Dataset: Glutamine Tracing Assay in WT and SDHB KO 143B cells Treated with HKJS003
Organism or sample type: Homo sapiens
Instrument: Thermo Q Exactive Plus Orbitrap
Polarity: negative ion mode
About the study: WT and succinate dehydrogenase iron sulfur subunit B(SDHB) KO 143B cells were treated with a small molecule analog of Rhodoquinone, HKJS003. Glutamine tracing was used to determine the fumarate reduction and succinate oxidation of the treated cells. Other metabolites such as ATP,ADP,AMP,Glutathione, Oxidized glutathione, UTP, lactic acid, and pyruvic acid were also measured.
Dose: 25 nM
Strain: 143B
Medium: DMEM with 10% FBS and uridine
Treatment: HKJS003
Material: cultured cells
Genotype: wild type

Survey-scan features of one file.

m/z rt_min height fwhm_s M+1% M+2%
132.029 0.11 5.4e4 7 - -
83.013 0.18 5.0e4 15 - -
107.037 0.21 1.2e5 6 - -
94.040 0.25 7.6e4 6 - -
117.019 0.35 1.2e5 6 - -
168.041 0.35 5.1e4 15 - -
105.988 0.38 2.0e5 88 - -
176.057 0.38 6.0e4 12 - -
97.003 0.38 5.9e4 9 - -
154.061 0.38 5.6e4 16 - -
132.029 0.38 5.2e4 6 - -
137.046 0.38 5.2e4 18 - -
116.079 0.40 5.1e4 31 - -
125.071 0.40 5.0e4 18 - -
94.003 0.42 1.6e5 10 - -
117.019 0.42 9.2e4 12 - -
211.073 0.42 9.2e4 18 - -
84.019 0.42 7.1e4 9 - -
158.054 0.42 6.8e4 15 - -
177.041 0.42 6.6e4 19 - -
117.045 0.42 6.2e4 12 - -
148.062 0.42 6.2e4 63 - -
96.044 0.42 5.8e4 63 - -
121.059 0.42 5.8e4 26 - -
185.046 0.42 5.6e4 19 - -
123.030 0.42 5.6e4 15 - -
131.043 0.42 5.4e4 12 - -
219.088 0.42 5.4e4 7 - -
108.032 0.42 5.2e4 25 - -
93.045 0.42 5.0e4 19 - -
120.032 0.42 4.9e4 9 - -
117.020 0.55 8.7e4 12 - -
100.998 0.55 8.4e4 6 - -
169.051 0.55 8.3e4 47 - -
199.062 0.55 7.8e4 7 - -
115.014 0.55 7.2e4 6 - -
104.024 0.55 7.0e4 7 - -
122.071 0.55 6.6e4 26 - -
115.029 0.55 6.6e4 35 - -
218.104 0.55 6.1e4 19 - -
216.853 0.55 5.9e4 26 - -
193.073 0.55 5.9e4 22 - -
92.032 0.55 5.7e4 39 - -
106.043 0.55 5.6e4 6 - -
72.008 0.57 6.5e4 57 - -
91.039 0.57 5.4e4 29 - -
180.033 0.62 6.1e4 79 - -
76.003 0.67 1.8e5 4 - -
107.037 0.67 1.0e5 12 - -
149.054 0.74 5.9e4 6 - -
137.940 0.74 5.8e4 77 - -
228.932 0.74 5.4e4 67 - -
119.043 0.74 5.0e4 25 - -
219.007 0.74 5.0e4 25 - -
154.061 0.77 5.0e4 7 - -
255.100 0.86 6.6e4 6 - -
99.044 0.86 5.8e4 107 - -
76.003 0.91 2.0e5 7 - -
137.046 0.91 5.9e4 10 - -
123.030 0.91 5.5e4 9 - -
107.037 0.94 1.1e5 9 - -
199.073 0.94 6.3e4 28 - -
106.048 0.96 5.9e4 6 - -
143.035 0.96 5.6e4 16 - -
82.960 0.96 5.2e4 77 - -
172.051 1.03 5.6e4 10 - -
117.020 1.06 1.0e5 12 - -
199.073 1.06 8.1e4 12 - -
182.046 1.06 7.4e4 7 - -
158.035 1.06 7.3e4 42 - -
185.046 1.06 6.6e4 7 - -
218.104 1.06 5.4e4 13 - -
137.046 1.06 5.3e4 6 - -
189.041 1.06 5.2e4 7 - -
186.157 1.06 4.9e4 91 - -
107.037 1.11 1.0e5 19 - -
325.168 1.13 5.0e4 57 - -
94.003 1.20 1.1e5 18 - -
115.014 1.20 6.9e4 19 - -
121.059 1.20 5.6e4 10 - -
96.044 1.20 5.2e4 44 - -
76.987 1.28 8.8e4 16 - -
93.016 1.37 5.1e4 104 - -
211.073 1.42 7.0e4 31 - -
199.073 1.42 6.1e4 32 - -
149.035 1.45 5.1e4 32 - -
205.073 1.45 5.1e4 18 - -
243.899 1.45 5.1e4 91 - -
169.086 1.50 5.9e4 92 - -
132.039 1.57 5.6e4 15 - -
76.987 1.59 9.0e4 31 - -
104.024 1.59 8.7e4 26 - -
142.040 1.59 7.0e4 34 - -
137.046 1.59 6.7e4 26 - -
182.047 1.59 5.6e4 7 - -
103.998 1.59 5.1e4 58 - -
135.038 1.59 4.9e4 18 - -
97.028 1.67 6.0e4 45 - -
255.100 1.67 5.9e4 19 - -
76.003 1.69 1.8e5 34 - -
161.046 1.69 1.6e5 32 - -
183.067 1.69 1.4e5 32 - -
160.062 1.69 8.6e4 28 - -
239.105 1.69 8.2e4 19 - -
169.051 1.69 7.9e4 29 - -
230.105 1.69 7.5e4 4 - -
84.019 1.69 6.5e4 26 - -
158.035 1.69 6.5e4 32 - -
106.044 1.69 6.4e4 15 - -
126.019 1.69 6.2e4 31 - -
71.013 1.69 6.1e4 111 - -
153.091 1.69 6.1e4 57 - -
199.062 1.69 6.0e4 23 - -
159.102 1.69 5.9e4 92 - -
141.066 1.69 5.5e4 44 - -
185.046 1.69 5.4e4 32 - -
139.062 1.69 5.2e4 6 - -
168.049 1.69 5.0e4 53 - -
218.104 1.69 4.9e4 20 - -
122.966 1.72 5.4e4 69 - -
115.014 1.76 8.7e4 13 - -
117.020 1.76 8.4e4 9 - -
151.062 1.76 6.4e4 15 - -
179.057 1.76 5.7e4 19 - -
97.003 1.76 5.1e4 12 - -
159.030 1.84 9.4e4 13 - -
147.030 1.84 8.8e4 32 - -
200.057 1.84 8.5e4 32 - -
199.062 1.84 7.1e4 6 - -
229.084 1.84 6.5e4 3 - -
172.070 1.84 6.4e4 13 - -
218.104 1.84 5.7e4 6 - -
106.036 1.84 5.6e4 15 - -
193.073 1.84 5.5e4 26 - -
95.060 1.84 5.5e4 26 - -
122.071 1.84 5.4e4 29 - -
223.074 1.84 5.4e4 7 - -
325.167 1.84 8.3e4 16 31 -
793.504 1.86 3.4e5 9 47 -
865.504 1.86 3.0e5 7 40 -
332.676 1.86 8.7e4 10 - -
765.473 1.86 7.7e4 7 - -
100.998 1.86 6.2e4 15 - -
771.520 1.89 3.1e5 9 49 -
719.489 1.89 2.9e5 9 - -
791.489 1.89 1.8e5 9 - -
795.519 1.89 1.6e5 9 58 -
797.536 1.89 1.5e5 7 - -
273.128 1.89 1.4e5 9 36 -
769.504 1.89 1.0e5 9 - -
817.505 1.89 9.6e4 6 - -
743.489 1.89 8.6e4 7 - -
717.473 1.89 8.3e4 6 - -
463.266 1.89 5.6e4 7 51 -
691.456 1.89 5.3e4 7 - -
834.529 1.91 2.7e5 9 - -
417.211 1.91 2.2e5 7 23 -
489.278 1.91 1.9e5 9 34 -
911.566 1.91 1.1e5 6 - -
909.552 1.91 1.1e5 7 - -
808.513 1.91 7.7e4 6 - -
342.199 1.91 5.3e4 9 - -
337.206 1.91 2.6e5 7 20 -
425.259 1.91 9.3e4 10 - -
321.211 1.91 8.9e4 7 21 -
449.250 1.91 5.8e4 7 - -
323.190 1.91 5.1e4 7 - -
417.769 1.91 5.1e4 7 - -
365.343 1.93 2.9e5 8 28 -
835.536 1.93 2.8e5 9 - -
836.544 1.93 2.7e5 7 44 -
397.227 1.93 2.7e5 7 26 -
766.539 1.93 2.6e5 10 - -
833.521 1.93 2.5e5 7 - -
859.535 1.93 2.3e5 9 48 -
857.520 1.93 2.1e5 9 47 -
158.046 1.93 2.0e5 7 - -
94.003 1.93 2.0e5 9 - -
117.019 1.93 1.9e5 6 - -
758.500 1.93 1.8e5 9 - -
381.232 1.93 1.8e5 7 22 -
379.754 1.93 1.8e5 6 35 -
720.494 1.93 1.7e5 10 - -
311.296 1.93 1.7e5 9 30 -
441.253 1.93 1.5e5 6 21 -
307.195 1.93 1.5e5 7 16 -
392.762 1.93 1.5e5 7 72 -
191.057 1.93 1.2e5 7 - -
732.484 1.93 1.2e5 7 - -
367.359 1.93 1.1e5 7 21 -
810.532 1.93 1.0e5 7 - -
486.342 1.93 9.9e4 9 25 -
311.154 1.93 9.7e4 6 - -
838.562 1.93 9.5e4 6 - -
311.150 1.93 8.8e4 10 - -
230.105 1.93 7.6e4 4 - -
393.374 1.93 7.1e4 7 31 -
311.188 1.93 6.0e4 10 - -
279.164 1.94 2.3e5 7 13 -
351.221 1.94 8.6e4 10 - -
485.280 1.94 8.0e4 10 - -
337.185 1.94 7.5e4 12 - -
434.237 1.94 5.4e4 9 - -
325.204 1.94 5.2e4 12 - -
283.258 1.96 2.6e5 10 - -
393.769 1.96 1.7e5 6 49 -
738.509 1.96 1.7e5 10 - -
390.269 1.96 1.7e5 7 27 -
323.169 1.96 1.4e5 8 11 68
337.312 1.96 1.3e5 7 20 -
328.184 1.96 9.1e4 7 - -
356.263 1.96 8.9e4 7 - -
395.247 1.96 8.3e4 9 - -
418.280 1.96 8.1e4 9 - -
321.174 1.96 8.1e4 9 - -
183.010 1.96 7.6e4 17 - -
293.143 1.96 7.5e4 9 - -
339.327 1.96 7.3e4 9 - -
378.746 1.96 5.7e4 7 48 -
295.137 1.96 5.5e4 9 - -
327.254 1.96 5.4e4 9 - -
285.271 1.96 2.4e5 10 12 -
313.175 1.96 2.0e5 10 - -
295.265 1.96 1.4e5 9 - -
315.137 1.96 1.2e5 7 21 -
275.169 1.96 1.1e5 7 - -
386.237 1.96 9.5e4 7 - -
250.145 1.96 9.2e4 10 - -
354.248 1.96 8.4e4 9 - -
329.249 1.96 6.1e4 11 - -
329.270 1.96 5.9e4 10 - -
360.222 1.96 5.9e4 9 - -
355.196 1.96 5.2e4 10 - -
742.541 1.98 2.8e5 30 55 -
307.265 1.98 2.6e5 7 25 -
283.111 1.98 2.0e5 7 - -
714.510 1.98 1.9e5 16 - -
892.573 1.98 1.7e5 11 62 -
305.249 1.98 1.6e5 9 28 -
894.588 1.98 1.5e5 10 - -
303.233 1.98 1.4e5 11 - -
362.238 1.98 1.2e5 7 - -
740.527 1.98 9.5e4 11 - -
511.306 1.98 7.7e4 10 - -
717.528 1.98 6.8e4 13 - -
655.423 1.98 6.7e4 9 48 -
328.232 1.99 2.2e5 7 25 -
350.216 1.99 9.4e4 9 - -
410.238 1.99 8.7e4 9 - -
327.233 1.99 8.4e4 10 - -
487.286 1.99 7.4e4 35 - -
555.274 1.99 6.4e4 11 - -
845.576 2.01 2.9e5 16 - -
271.228 2.01 2.2e5 11 21 -
870.587 2.01 1.9e5 17 55 -
269.213 2.01 1.9e5 16 - -
816.542 2.01 1.8e5 14 - -
534.490 2.01 1.8e5 10 42 -
866.557 2.01 1.7e5 13 66 -
299.259 2.01 1.5e5 10 - -
239.060 2.01 1.5e5 16 - -
854.593 2.01 1.5e5 17 - -
483.274 2.01 1.4e5 9 35 -
249.078 2.01 1.4e5 9 - -
852.577 2.01 1.3e5 14 - -
295.070 2.01 1.0e5 6 - -
251.096 2.01 1.0e5 10 - -
277.217 2.01 6.9e4 10 - -
130.094 2.01 6.2e4 14 - -
256.086 2.01 5.9e4 6 - -
293.249 2.01 5.8e4 9 - -
297.244 2.01 1.8e5 13 23 -
688.493 2.01 1.1e5 20 - -
265.254 2.01 1.1e5 7 - -
388.156 2.01 8.3e4 10 36 -
259.246 2.01 6.4e4 9 - -
695.467 2.01 5.7e4 17 - -
842.557 2.03 3.3e5 16 47 -
790.524 2.03 2.7e5 14 55 -
828.577 2.03 2.2e5 17 59 -
252.074 2.03 1.5e5 7 - -
249.154 2.03 1.4e5 8 - -
716.525 2.03 1.3e5 30 - -
840.540 2.03 1.1e5 11 - -
269.132 2.03 9.9e4 7 - -
715.513 2.03 8.1e4 16 - -
826.560 2.03 8.1e4 14 - -
295.228 2.03 5.8e4 10 - -
643.436 2.03 9.2e4 16 53 -
508.474 2.03 7.7e4 11 - -
284.223 2.03 6.6e4 7 - -
536.506 2.05 3.3e5 11 42 20
277.145 2.05 3.3e5 7 16 -
489.302 2.05 3.0e5 37 - -
699.499 2.05 2.8e5 29 52 -
802.562 2.05 2.4e5 17 52 -
806.556 2.05 1.7e5 16 - -
697.483 2.05 1.5e5 14 59 -
796.555 2.05 1.4e5 16 - -
251.202 2.05 1.2e5 10 - -
223.028 2.05 1.1e5 14 - -
780.573 2.05 9.6e4 38 - -
817.544 2.05 9.0e4 10 - -
88.062 2.05 8.1e4 11 - -
768.527 2.05 7.9e4 11 - -
856.608 2.05 7.7e4 16 - -
313.275 2.05 7.3e4 9 - -
94.067 2.05 6.6e4 14 - -
762.569 2.05 6.5e4 6 - -
297.047 2.05 6.0e4 13 - -
90.952 2.05 5.9e4 10 - -
313.079 2.05 5.7e4 14 - -
389.328 2.05 5.5e4 10 - -
491.318 2.06 9.4e4 32 - -
657.488 2.06 9.2e4 17 - -
689.475 2.06 8.4e4 13 60 30
336.328 2.06 8.1e4 10 - -
764.513 2.08 3.3e5 11 48 -
241.072 2.08 2.6e5 10 20 -
244.138 2.08 1.3e5 7 - -
832.573 2.08 1.1e5 24 60 -
896.602 2.08 5.5e4 6 - -
258.154 2.08 5.5e4 6 - -
233.155 2.08 1.3e5 14 - -
619.435 2.08 6.8e4 19 31 27
669.452 2.08 5.4e4 17 57 -
223.134 2.08 5.2e4 11 - -
353.049 2.10 2.4e5 9 20 -
672.471 2.10 1.9e5 17 - -
116.024 2.10 1.5e5 12 - -
191.093 2.10 1.3e5 6 - -
158.046 2.10 1.3e5 10 - -
165.077 2.10 1.2e5 10 - -
119.060 2.10 1.2e5 10 - -
107.037 2.10 1.1e5 12 - -
738.493 2.10 1.1e5 9 - -
490.306 2.10 1.0e5 33 - -
135.067 2.10 9.0e4 6 - -
160.062 2.10 8.6e4 6 - -
132.019 2.10 7.8e4 9 - -
115.050 2.10 7.2e4 13 - -
807.559 2.10 6.3e4 14 - -
174.078 2.10 6.3e4 10 - -
197.154 2.10 6.2e4 7 - -
108.044 2.10 5.5e4 7 - -
378.168 2.10 5.2e4 7 - -
417.338 2.11 7.2e4 13 29 -
269.140 2.13 2.3e5 7 15 -
93.008 2.13 2.1e5 7 - -
823.582 2.13 1.5e5 30 - -
76.003 2.13 1.4e5 7 - -
750.545 2.13 1.3e5 19 47 59
94.003 2.13 1.1e5 7 - -
744.556 2.13 1.1e5 36 - -
161.082 2.13 1.0e5 10 - -
120.019 2.13 9.3e4 7 - -
212.094 2.13 9.0e4 10 - -
166.061 2.13 8.3e4 9 - -
138.030 2.13 8.3e4 10 - -
156.056 2.13 8.1e4 10 - -
140.046 2.13 7.5e4 9 - -
234.064 2.13 7.1e4 9 - -
191.057 2.13 6.5e4 9 - -
174.067 2.13 6.5e4 9 - -
207.139 2.13 5.8e4 9 - -
84.027 2.13 5.8e4 9 - -
153.991 2.13 5.6e4 14 - -
700.531 2.13 5.5e4 6 - -
155.045 2.13 5.5e4 12 - -
167.057 2.13 5.3e4 6 - -
429.081 2.13 3.3e5 10 31 -
528.274 2.13 1.2e5 9 26 -
617.420 2.13 9.2e4 17 - -
614.456 2.13 8.3e4 20 - -
445.273 2.13 6.2e4 26 - -
779.565 2.15 2.3e5 23 - -
766.526 2.15 2.2e5 20 - -
761.548 2.15 1.8e5 13 - -
219.175 2.15 1.1e5 19 - -
808.600 2.15 9.8e4 39 - -
365.118 2.15 9.2e4 7 - -
91.176 2.15 8.4e4 30 - -
211.134 2.15 8.1e4 27 - -
343.260 2.15 7.3e4 9 - -
180.033 2.15 5.6e4 7 - -
133.065 2.15 5.3e4 14 - -
621.306 2.15 9.8e4 10 35 -
610.337 2.15 5.6e4 12 28 -
623.322 2.15 5.4e4 10 33 -
188.111 2.17 1.0e5 7 - -
473.307 2.17 9.5e4 40 - -
477.344 2.17 8.7e4 12 36 -
492.347 2.17 8.5e4 13 34 -
169.123 2.17 6.9e4 13 - -
136.891 2.17 6.4e4 13 - -
619.290 2.18 1.3e5 10 29 -
631.472 2.18 9.6e4 20 - -
764.565 2.20 2.9e5 25 - -
464.315 2.20 2.8e5 9 23 -
236.079 2.20 1.4e5 7 - -
